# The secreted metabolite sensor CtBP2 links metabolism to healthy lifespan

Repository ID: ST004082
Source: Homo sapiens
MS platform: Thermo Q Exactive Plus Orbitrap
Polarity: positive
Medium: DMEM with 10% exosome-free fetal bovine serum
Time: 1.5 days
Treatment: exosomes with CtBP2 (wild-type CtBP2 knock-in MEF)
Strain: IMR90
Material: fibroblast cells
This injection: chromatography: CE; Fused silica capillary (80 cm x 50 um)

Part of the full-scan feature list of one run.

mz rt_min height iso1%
225.090 7.84 2.1e4 -
191.972 7.84 1.9e4 -
152.969 7.84 1.9e4 -
104.963 7.84 1.8e4 -
303.227 7.84 1.6e4 -
205.987 7.84 1.4e4 -
178.963 7.84 1.4e4 -
61.028 7.85 6.9e4 -
121.035 7.85 4.8e4 -
739.107 7.85 2.8e4 14
292.175 7.85 2.8e4 -
322.222 7.85 2.8e4 -
269.222 7.85 2.8e4 -
239.069 7.85 2.5e4 -
332.206 7.85 2.4e4 -
308.145 7.85 2.4e4 -
163.976 7.85 2.0e4 -
624.033 7.85 1.9e4 -
508.362 7.85 1.8e4 -
220.011 7.85 1.5e4 -
164.948 7.85 1.3e4 -
164.984 7.86 5.2e4 -
318.190 7.86 2.8e4 -
175.119 7.86 2.8e4 -
156.077 7.86 2.4e4 -
276.180 7.86 2.1e4 -
147.113 7.86 1.9e4 -
278.159 7.86 1.6e4 -
162.968 7.86 1.2e4 -
304.175 7.86 1.2e4 -
262.165 7.86 1.0e5 15
218.113 7.86 8.6e4 11
223.129 7.86 5.2e4 -
270.144 7.86 3.4e4 -
296.108 7.87 2.5e4 -
103.628 7.87 1.6e4 -
232.129 7.88 1.5e4 -
310.185 7.88 1.2e4 -
370.053 7.89 2.7e4 -
194.117 7.89 2.4e4 -
205.974 7.89 1.9e4 -
667.086 7.89 1.5e4 -
280.139 7.89 1.5e4 -
128.032 7.89 1.5e4 -
294.154 7.89 1.4e4 -
108.557 7.90 2.7e4 -
103.628 7.90 2.7e4 -
306.154 7.90 1.7e4 -
133.080 7.90 1.2e4 -
209.092 7.92 9.4e4 10
229.154 7.92 5.0e4 16
314.091 7.92 2.6e4 11
234.108 7.92 7.4e4 11
215.127 7.92 1.3e4 -
659.984 7.93 5.1e4 -
237.123 7.93 2.9e4 12
167.013 7.93 2.6e4 -
168.979 7.93 2.4e4 -
205.143 7.94 1.2e4 -
205.082 7.95 8.3e4 8
247.103 7.95 2.0e4 -
245.186 7.95 1.3e4 -
69.070 7.96 4.2e4 -
230.248 7.96 2.4e4 -
128.742 7.97 1.0e5 -
135.595 7.97 9.5e4 -
272.185 7.97 8.6e4 10
753.122 7.97 5.7e4 28
217.154 7.97 5.1e4 -
244.129 7.97 4.0e4 -
86.087 7.97 2.3e4 -
132.394 7.97 2.3e4 -
115.075 7.97 2.2e4 -
290.196 7.97 2.0e4 -
448.210 7.97 1.7e4 -
292.175 7.97 1.6e4 -
219.097 7.98 1.3e5 8
285.178 7.98 8.5e4 13
301.152 7.98 4.2e4 -
350.228 7.98 3.3e4 -
149.002 7.98 2.3e4 -
257.090 7.98 2.3e4 -
131.810 7.98 2.3e4 -
264.193 7.98 2.2e4 -
66.063 7.98 1.7e4 -
69.113 7.98 1.5e4 -
163.976 7.98 1.5e4 -
162.969 7.98 1.4e4 -
128.741 7.99 6.9e4 -
154.084 7.99 5.5e4 -
72.081 7.99 1.6e4 -
118.942 7.99 1.5e4 -
75.031 7.99 1.4e4 -
242.562 7.99 4.5e4 -
336.237 7.99 3.6e4 -
119.019 7.99 3.2e4 -
332.206 7.99 1.6e4 -
249.180 7.99 1.2e4 -
346.222 8.00 2.0e4 -
97.065 8.00 1.3e4 -
522.378 8.00 1.2e4 -
318.190 8.00 1.2e4 -
221.113 8.01 3.8e4 -
232.129 8.01 3.4e4 -
69.113 8.02 1.5e4 -
277.213 8.02 1.4e4 -
151.045 8.02 1.3e4 -
234.108 8.03 6.7e4 -
300.216 8.03 3.7e4 17
659.984 8.03 2.9e4 11
167.013 8.03 2.4e4 -
168.979 8.03 2.3e4 -
260.124 8.04 4.4e4 -
262.118 8.04 1.3e4 -
286.139 8.05 8.3e4 15
246.144 8.05 4.1e4 -
158.117 8.05 1.7e4 -
261.181 8.05 1.3e4 -
128.742 8.06 1.2e5 -
231.097 8.06 9.5e4 -
228.097 8.06 5.5e4 -
239.102 8.06 3.7e4 -
87.093 8.06 3.0e4 -
332.206 8.06 2.3e4 -
417.234 8.06 1.7e4 -
170.057 8.07 1.3e5 -
135.595 8.07 1.2e5 -
75.031 8.07 3.1e4 -
132.395 8.07 2.8e4 -
264.193 8.07 2.7e4 -
131.810 8.07 2.5e4 26
248.087 8.07 2.4e4 -
250.103 8.07 2.1e4 -
132.313 8.07 2.0e4 -
96.936 8.07 1.5e4 -
67.565 8.07 1.4e4 -
522.378 8.07 1.2e4 -
128.741 8.08 1.0e5 -
135.595 8.08 9.5e4 -
285.178 8.08 7.7e4 -
154.084 8.08 5.5e4 -
301.152 8.08 4.2e4 -
134.117 8.08 1.8e4 -
102.128 8.08 1.5e4 -
534.327 8.08 1.4e4 -
247.140 8.09 5.6e4 -
753.121 8.09 4.0e4 -
320.206 8.09 3.5e4 -
242.562 8.09 3.0e4 -
306.190 8.09 2.6e4 -
346.222 8.09 2.2e4 -
83.085 8.09 1.7e4 -
448.210 8.09 1.7e4 -
234.027 8.10 2.2e4 -
266.196 8.10 1.6e4 -
263.146 8.11 7.3e4 6
249.155 8.11 3.1e4 10
301.085 8.11 1.4e4 -
248.124 8.11 3.9e4 -
667.087 8.11 2.4e4 -
251.106 8.11 1.2e4 -
150.969 8.12 1.3e5 -
217.082 8.12 4.1e4 -
290.232 8.12 3.2e4 16
659.984 8.12 3.0e4 -
90.055 8.12 2.6e4 -
391.283 8.12 2.2e4 -
118.086 8.13 1.5e5 5
133.080 8.13 6.4e4 -
276.119 8.13 2.6e4 -
469.177 8.13 2.0e4 22
137.029 8.13 1.5e4 -
113.060 8.13 1.2e4 -
261.119 8.14 4.3e4 11
181.073 8.14 2.0e4 21
133.073 8.14 1.4e4 -
253.118 8.15 7.4e4 11
201.112 8.15 1.6e4 -
77.023 8.15 1.5e4 -
419.275 8.16 2.7e4 18
69.113 8.16 2.7e4 -
168.979 8.16 2.3e4 -
249.126 8.17 4.4e4 10
167.013 8.17 3.1e4 -
181.987 8.17 2.5e4 -
249.569 8.17 2.2e4 23
274.176 8.17 2.1e4 20
245.149 8.18 2.6e4 -
111.011 8.18 1.4e4 -
157.086 8.18 1.3e4 -
115.075 8.19 1.4e4 -
141.091 8.19 1.4e4 -
307.149 8.20 2.6e4 17
101.060 8.20 1.3e4 -
69.113 8.21 3.8e4 -
218.138 8.21 1.2e4 -
249.063 8.22 9.1e4 7
248.124 8.22 7.0e4 -
248.087 8.22 4.3e4 11
454.495 8.22 1.4e4 48
274.273 8.23 8.5e4 -
134.081 8.23 3.8e4 6
281.095 8.23 2.7e4 -
261.108 8.23 2.3e4 15
215.128 8.23 1.7e4 -
239.069 8.23 1.6e4 -
325.136 8.23 1.2e4 -
102.055 8.24 9.2e4 -
121.068 8.24 8.4e4 -
450.263 8.24 3.1e4 46
258.145 8.24 1.9e4 -
313.186 8.24 1.8e4 -
233.113 8.24 1.4e5 11
138.055 8.24 8.4e4 6
302.134 8.24 4.5e4 15
245.186 8.25 1.3e5 14
249.108 8.25 1.2e5 8
262.103 8.25 1.1e5 13
121.062 8.25 8.9e4 -
267.133 8.25 6.2e4 -
265.154 8.25 5.0e4 15
100.112 8.25 1.8e4 -
142.047 8.25 1.4e4 -
251.069 8.25 1.3e4 -
247.128 8.26 1.1e5 7
257.567 8.26 2.3e4 -
280.139 8.26 1.6e4 -
280.129 8.26 1.6e4 -
275.134 8.27 7.0e4 -
235.092 8.27 4.7e4 -
425.096 8.27 3.0e4 -
412.101 8.27 2.2e4 -
219.990 8.27 2.0e4 -
263.585 8.27 1.9e4 -
103.052 8.27 1.8e4 -
254.160 8.27 1.5e4 -
96.936 8.27 1.5e4 -
117.151 8.28 1.1e5 -
123.089 8.28 1.1e5 -
84.044 8.28 9.6e4 -
240.120 8.28 3.5e4 -
324.201 8.28 3.2e4 -
120.319 8.28 2.6e4 -
119.813 8.28 2.5e4 -
278.159 8.28 2.3e4 -
306.154 8.28 2.1e4 -
142.068 8.28 2.0e4 -
136.592 8.28 1.9e4 -
348.201 8.28 1.5e4 -
116.034 8.29 1.3e5 -
134.058 8.29 8.5e4 -
308.170 8.29 3.5e4 -
334.185 8.29 2.5e4 -
320.170 8.29 2.2e4 -
294.154 8.30 2.9e4 -
510.342 8.30 2.1e4 -
88.039 8.30 1.9e4 -
90.091 8.30 1.7e4 -
754.080 8.30 5.9e4 21
158.117 8.30 2.2e4 -
624.033 8.30 1.8e4 -
522.290 8.30 1.4e4 -
106.086 8.30 1.3e4 -
117.152 8.31 3.2e4 -
263.142 8.31 1.4e4 -
224.128 8.32 2.8e4 -
667.086 8.32 1.9e4 -
233.113 8.33 3.6e4 -
249.155 8.34 2.3e4 -
489.268 8.34 1.5e4 55
171.016 8.34 1.2e4 -
260.160 8.35 1.0e5 13
264.575 8.35 1.9e4 24
269.113 8.35 1.4e4 -
270.593 8.36 4.1e4 -
659.984 8.36 2.5e4 18
287.585 8.36 2.1e4 24
194.117 8.36 2.1e4 -
150.969 8.37 9.5e4 -
167.013 8.37 3.0e4 -
77.023 8.37 1.6e4 -
279.170 8.37 1.1e5 16
215.128 8.37 1.8e4 -
99.044 8.37 1.2e4 -
113.060 8.37 1.2e4 -
346.222 8.38 4.3e4 17
69.113 8.38 4.0e4 -
181.987 8.38 2.8e4 -
168.979 8.38 2.7e4 -
391.283 8.38 2.1e4 -
205.143 8.38 1.3e4 13
218.138 8.38 1.3e4 -
101.060 8.38 1.3e4 -
157.086 8.38 1.3e4 -
148.097 8.39 5.3e4 7
248.087 8.39 4.1e4 10
262.103 8.39 3.0e4 13
278.080 8.39 1.6e4 -
141.091 8.39 1.3e4 -
133.031 8.40 9.1e4 -
152.062 8.40 3.0e4 -
84.960 8.40 2.3e4 -
209.059 8.40 2.1e4 -
279.100 8.40 1.9e4 -
302.134 8.40 1.4e4 -
237.054 8.40 1.4e4 -
320.242 8.41 7.2e4 15
276.155 8.41 3.2e4 -
61.010 8.41 1.4e4 -
84.044 8.42 1.1e5 -
278.145 8.42 3.2e4 -
274.176 8.42 2.8e4 -
164.984 8.42 2.1e4 -
233.113 8.43 1.0e5 9
299.109 8.43 7.5e4 -
771.078 8.43 4.8e4 17
235.092 8.43 4.4e4 -
61.010 8.43 3.7e4 -
154.292 8.43 3.3e4 -
278.572 8.43 1.7e4 -
103.075 8.43 1.5e4 -
247.128 8.43 1.2e5 -
265.121 8.43 3.0e4 -
302.170 8.43 2.7e4 -
496.213 8.43 2.2e4 -
247.092 8.43 2.1e4 -
281.149 8.43 1.8e4 -
317.145 8.43 1.4e4 -
489.230 8.44 1.1e5 -
768.095 8.44 8.6e4 -
312.122 8.44 5.2e4 -
131.047 8.44 5.0e4 -
74.023 8.44 3.2e4 -
493.133 8.44 3.2e4 -
393.197 8.44 2.6e4 -
147.324 8.44 2.3e4 -
347.064 8.44 2.2e4 -
828.731 8.45 7.4e4 132
731.351 8.45 7.4e4 -
149.092 8.45 4.4e4 -
146.734 8.45 3.7e4 -
75.031 8.45 3.2e4 -
96.936 8.45 2.7e4 -
282.141 8.45 2.4e4 -
67.565 8.45 1.5e4 -
65.030 8.45 1.5e4 -
100.076 8.45 1.3e4 -
439.214 8.46 1.3e5 -
877.420 8.46 8.0e4 82
116.055 8.46 7.2e4 -
780.040 8.46 5.3e4 -
281.113 8.46 4.2e4 -
116.082 8.46 3.8e4 -
295.128 8.46 1.8e4 -
409.156 8.47 5.1e4 -
458.187 8.47 2.9e4 -
731.853 8.47 1.3e4 -
147.068 8.48 7.6e4 -
423.171 8.48 3.9e4 -
67.565 8.48 1.9e4 -
118.944 8.49 1.1e5 -
263.087 8.49 8.4e4 -
96.936 8.49 2.4e4 -
277.102 8.50 1.3e5 -
113.300 8.50 1.2e5 -
73.065 8.50 6.7e4 -
115.831 8.50 3.0e4 -
304.175 8.50 2.8e4 -
119.089 8.50 1.5e4 -
113.299 8.50 1.1e5 -
118.944 8.50 9.1e4 -
332.206 8.50 4.1e4 -
232.131 8.50 3.7e4 -
116.312 8.50 2.6e4 -
290.159 8.50 2.1e4 -
102.091 8.50 1.2e4 -
169.058 8.51 4.9e4 -
499.216 8.51 3.7e4 -
71.068 8.51 3.0e4 -
315.127 8.51 2.6e4 -
71.073 8.51 1.7e4 -
138.052 8.52 1.0e5 -
253.115 8.52 8.7e4 -
483.242 8.52 8.5e4 -
368.178 8.52 6.6e4 -
154.026 8.52 5.4e4 -
281.116 8.52 3.1e4 -
284.121 8.52 1.6e4 -
320.206 8.53 1.4e4 -
286.164 8.53 1.2e4 -
318.129 8.54 2.3e4 -
391.283 8.54 1.8e4 -
168.049 8.54 1.6e4 -
158.117 8.54 1.6e4 -
239.069 8.54 1.3e4 -
330.122 8.55 9.0e4 -
149.055 8.55 4.2e4 -
132.065 8.55 3.8e4 -
133.061 8.55 3.8e4 -
262.103 8.55 2.6e4 -
